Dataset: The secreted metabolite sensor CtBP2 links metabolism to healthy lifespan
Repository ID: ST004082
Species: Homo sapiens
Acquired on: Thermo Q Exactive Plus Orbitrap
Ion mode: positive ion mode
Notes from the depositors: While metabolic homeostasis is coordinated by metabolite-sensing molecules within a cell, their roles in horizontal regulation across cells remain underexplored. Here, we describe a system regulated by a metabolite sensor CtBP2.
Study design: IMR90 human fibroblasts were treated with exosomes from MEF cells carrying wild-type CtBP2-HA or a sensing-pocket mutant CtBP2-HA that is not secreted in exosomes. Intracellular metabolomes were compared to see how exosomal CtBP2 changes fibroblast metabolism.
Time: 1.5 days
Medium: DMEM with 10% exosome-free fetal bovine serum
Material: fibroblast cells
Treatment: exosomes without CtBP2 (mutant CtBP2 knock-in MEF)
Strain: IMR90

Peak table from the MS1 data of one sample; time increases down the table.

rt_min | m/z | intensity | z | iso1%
1.92 | 99.044 | 1.6e4 | 1 | 8
1.92 | 169.086 | 1.2e4 | - | -
1.92 | 171.101 | 1.1e4 | - | -
1.98 | 69.113 | 6.0e4 | - | -
1.98 | 132.958 | 2.9e4 | 1 | 8
2.01 | 118.086 | 1.3e5 | - | -
2.01 | 113.060 | 1.5e4 | - | -
2.02 | 69.113 | 6.0e4 | - | -
2.04 | 168.979 | 4.8e4 | - | -
2.04 | 169.086 | 1.3e4 | - | -
2.05 | 77.023 | 1.9e4 | - | -
2.05 | 141.091 | 1.9e4 | - | -
2.07 | 113.060 | 1.5e4 | - | -
2.07 | 403.232 | 1.2e4 | - | -
2.08 | 132.958 | 2.1e4 | - | -
2.10 | 69.113 | 6.2e4 | - | -
2.11 | 118.086 | 1.3e5 | - | -
2.12 | 88.112 | 3.9e4 | - | -
2.13 | 167.013 | 3.7e4 | - | -
2.13 | 132.958 | 2.5e4 | - | -
2.13 | 141.091 | 1.7e4 | 1 | 12
2.14 | 74.096 | 6.0e4 | - | -
2.14 | 169.086 | 1.3e4 | - | -
2.16 | 87.080 | 4.3e4 | - | -
2.17 | 69.112 | 1.7e4 | - | -
2.17 | 111.011 | 1.7e4 | - | -
2.19 | 141.091 | 1.6e4 | - | -
2.21 | 65.060 | 1.3e5 | - | -
2.24 | 170.980 | 1.2e4 | - | -
2.25 | 141.091 | 1.9e4 | - | -
2.25 | 113.060 | 1.5e4 | - | -
2.25 | 142.068 | 1.3e4 | - | -
2.26 | 99.044 | 1.6e4 | - | -
2.30 | 118.086 | 1.2e5 | - | -
2.34 | 184.995 | 1.2e4 | - | -
2.35 | 164.984 | 5.0e4 | - | -
2.35 | 181.987 | 4.4e4 | - | -
2.36 | 73.065 | 5.2e4 | - | -
2.37 | 168.979 | 7.8e4 | - | -
2.37 | 132.958 | 3.1e4 | - | -
2.37 | 136.953 | 2.6e4 | - | -
2.37 | 182.995 | 2.2e4 | - | -
2.37 | 162.969 | 1.5e4 | - | -
2.37 | 99.044 | 1.4e4 | - | -
2.37 | 90.948 | 1.3e4 | - | -
2.38 | 69.113 | 6.0e4 | - | -
2.39 | 118.086 | 1.2e5 | - | -
2.39 | 169.086 | 1.3e4 | - | -
2.42 | 113.060 | 1.4e4 | - | -
2.43 | 205.143 | 1.8e4 | - | -
2.44 | 104.963 | 1.1e4 | - | -
2.47 | 141.091 | 1.7e4 | - | -
2.47 | 113.060 | 1.4e4 | - | -
2.47 | 83.085 | 1.3e4 | - | -
2.49 | 118.086 | 1.2e5 | - | -
2.51 | 391.283 | 3.5e4 | - | -
2.53 | 168.979 | 4.6e4 | - | -
2.54 | 141.091 | 1.8e4 | - | -
2.55 | 194.117 | 2.0e4 | - | -
2.56 | 65.060 | 1.4e5 | - | -
2.56 | 132.958 | 2.1e4 | - | -
2.56 | 113.060 | 1.3e4 | 1 | 11
2.58 | 222.170 | 1.3e4 | - | -
2.60 | 118.086 | 1.2e5 | - | -
2.60 | 69.113 | 6.1e4 | - | -
2.60 | 141.091 | 1.7e4 | - | -
2.60 | 644.010 | 1.6e4 | - | -
2.65 | 65.060 | 1.2e5 | - | -
2.66 | 91.039 | 2.5e4 | - | -
2.67 | 74.096 | 6.1e4 | - | -
2.69 | 122.096 | 1.8e4 | - | -
2.69 | 113.060 | 1.4e4 | - | -
2.71 | 132.958 | 2.1e4 | - | -
2.73 | 115.075 | 1.7e4 | 1 | 12
2.73 | 169.086 | 1.3e4 | - | -
2.73 | 113.060 | 1.2e4 | - | -
2.75 | 218.138 | 2.2e4 | - | -
2.77 | 141.091 | 1.7e4 | - | -
2.77 | 169.086 | 1.2e4 | 1 | 18
2.78 | 118.086 | 1.2e5 | - | -
2.78 | 84.960 | 2.7e4 | - | -
2.78 | 132.958 | 2.3e4 | - | -
2.79 | 87.080 | 4.0e4 | - | -
2.81 | 118.086 | 1.4e5 | - | -
2.84 | 132.958 | 2.9e4 | 1 | 7
2.85 | 168.979 | 6.5e4 | 1 | 2
2.85 | 69.113 | 5.9e4 | - | -
2.85 | 122.974 | 1.3e4 | - | -
2.85 | 148.973 | 1.3e4 | - | -
2.86 | 201.102 | 1.2e4 | - | -
2.87 | 113.060 | 1.5e4 | - | -
2.90 | 118.086 | 1.3e5 | - | -
2.91 | 113.060 | 1.4e4 | - | -
2.92 | 215.128 | 2.3e4 | - | -
2.93 | 99.044 | 1.2e4 | - | -
2.94 | 69.113 | 5.9e4 | - | -
2.94 | 170.980 | 1.7e4 | - | -
2.94 | 169.086 | 1.3e4 | - | -
2.94 | 132.958 | 3.6e4 | 1 | 4
2.98 | 141.091 | 1.6e4 | - | -
3.00 | 118.086 | 1.3e5 | - | -
3.00 | 132.958 | 2.6e4 | - | -
3.00 | 180.979 | 2.2e4 | - | -
3.00 | 61.028 | 1.3e5 | - | -
3.00 | 169.086 | 1.2e4 | - | -
3.01 | 168.979 | 5.1e4 | 1 | 3
3.03 | 99.044 | 1.4e4 | - | -
3.04 | 101.060 | 1.6e4 | - | -
3.05 | 118.086 | 1.3e5 | - | -
3.05 | 624.033 | 2.1e4 | - | -
3.05 | 653.071 | 1.4e4 | - | -
3.06 | 113.060 | 1.5e4 | - | -
3.07 | 141.091 | 1.7e4 | - | -
3.07 | 69.113 | 6.0e4 | - | -
3.10 | 168.979 | 4.6e4 | - | -
3.10 | 169.086 | 1.2e4 | - | -
3.12 | 103.075 | 1.4e4 | - | -
3.13 | 667.087 | 5.7e4 | - | -
3.15 | 69.113 | 6.0e4 | - | -
3.18 | 168.979 | 6.1e4 | - | -
3.18 | 141.091 | 1.8e4 | - | -
3.19 | 69.112 | 1.7e4 | - | -
3.20 | 118.086 | 1.3e5 | - | -
3.24 | 375.811 | 1.2e5 | 1 | 33
3.24 | 851.254 | 9.0e4 | 1 | 29
3.24 | 711.154 | 9.0e4 | - | -
3.24 | 669.175 | 7.7e4 | - | -
3.24 | 823.268 | 6.9e4 | - | -
3.24 | 879.241 | 6.7e4 | 1 | 41
3.24 | 627.194 | 6.6e4 | - | -
3.24 | 879.076 | 4.7e4 | - | -
3.24 | 795.280 | 3.4e4 | - | -
3.24 | 78.960 | 1.9e4 | - | -
3.24 | 290.788 | 1.9e4 | - | -
3.24 | 60.301 | 1.8e4 | - | -
3.24 | 206.850 | 1.3e4 | - | -
3.25 | 714.649 | 1.1e5 | - | -
3.25 | 754.133 | 1.0e5 | 1 | 58
3.25 | 838.094 | 9.5e4 | 1 | 54
3.25 | 670.174 | 9.0e4 | 1 | 62
3.25 | 796.115 | 8.3e4 | 1 | 61
3.25 | 628.193 | 8.2e4 | 1 | 53
3.25 | 60.524 | 7.6e4 | - | -
3.25 | 879.907 | 7.4e4 | - | -
3.25 | 851.920 | 7.4e4 | - | -
3.25 | 753.134 | 6.9e4 | - | -
3.25 | 712.154 | 6.8e4 | - | -
3.25 | 823.933 | 5.9e4 | 1 | 34
3.25 | 880.075 | 5.4e4 | 1 | 72
3.25 | 585.213 | 4.8e4 | - | -
3.25 | 586.212 | 4.7e4 | 1 | 51
3.25 | 69.631 | 4.6e4 | - | -
3.25 | 795.946 | 2.8e4 | - | -
3.25 | 290.904 | 2.3e4 | - | -
3.25 | 69.853 | 2.3e4 | - | -
3.25 | 206.919 | 2.0e4 | - | -
3.25 | 79.990 | 1.2e4 | - | -
3.25 | 83.735 | 1.2e4 | - | -
3.25 | 79.071 | 1.1e4 | - | -
3.26 | 713.651 | 1.3e5 | - | -
3.26 | 629.691 | 1.1e5 | - | -
3.26 | 852.586 | 6.9e4 | - | -
3.26 | 851.587 | 2.3e4 | - | -
3.26 | 825.266 | 1.9e4 | - | -
3.26 | 716.648 | 1.8e4 | - | -
3.26 | 74.406 | 1.5e4 | - | -
3.26 | 79.182 | 1.4e4 | - | -
3.26 | 119.907 | 1.4e4 | - | -
3.26 | 881.240 | 4.1e4 | 3 | 194
3.26 | 520.738 | 2.1e4 | - | -
3.26 | 173.057 | 1.8e4 | - | -
3.26 | 320.857 | 1.7e4 | - | -
3.26 | 572.741 | 1.6e4 | - | -
3.26 | 558.725 | 1.6e4 | - | -
3.26 | 262.852 | 1.5e4 | - | -
3.26 | 302.368 | 1.3e4 | - | -
3.26 | 611.687 | 1.3e4 | - | -
3.26 | 126.058 | 1.2e4 | - | -
3.27 | 253.083 | 3.3e4 | - | -
3.27 | 429.240 | 2.1e4 | - | -
3.27 | 757.131 | 1.5e4 | - | -
3.27 | 827.906 | 1.4e4 | - | -
3.27 | 715.650 | 1.3e4 | - | -
3.27 | 474.764 | 1.2e4 | - | -
3.27 | 152.935 | 1.2e4 | - | -
3.28 | 156.042 | 1.2e5 | - | -
3.28 | 743.945 | 7.0e4 | 1 | 18
3.28 | 243.099 | 3.0e4 | - | -
3.28 | 294.848 | 2.5e4 | - | -
3.28 | 352.815 | 2.2e4 | - | -
3.28 | 441.188 | 1.9e4 | - | -
3.28 | 436.777 | 1.9e4 | - | -
3.28 | 274.873 | 1.7e4 | - | -
3.28 | 526.757 | 1.3e4 | - | -
3.28 | 199.036 | 1.1e4 | - | -
3.29 | 378.804 | 1.2e5 | - | -
3.29 | 210.882 | 9.3e4 | - | -
3.29 | 176.875 | 2.4e4 | - | -
3.29 | 268.855 | 1.9e4 | - | -
3.29 | 306.842 | 1.3e4 | - | -
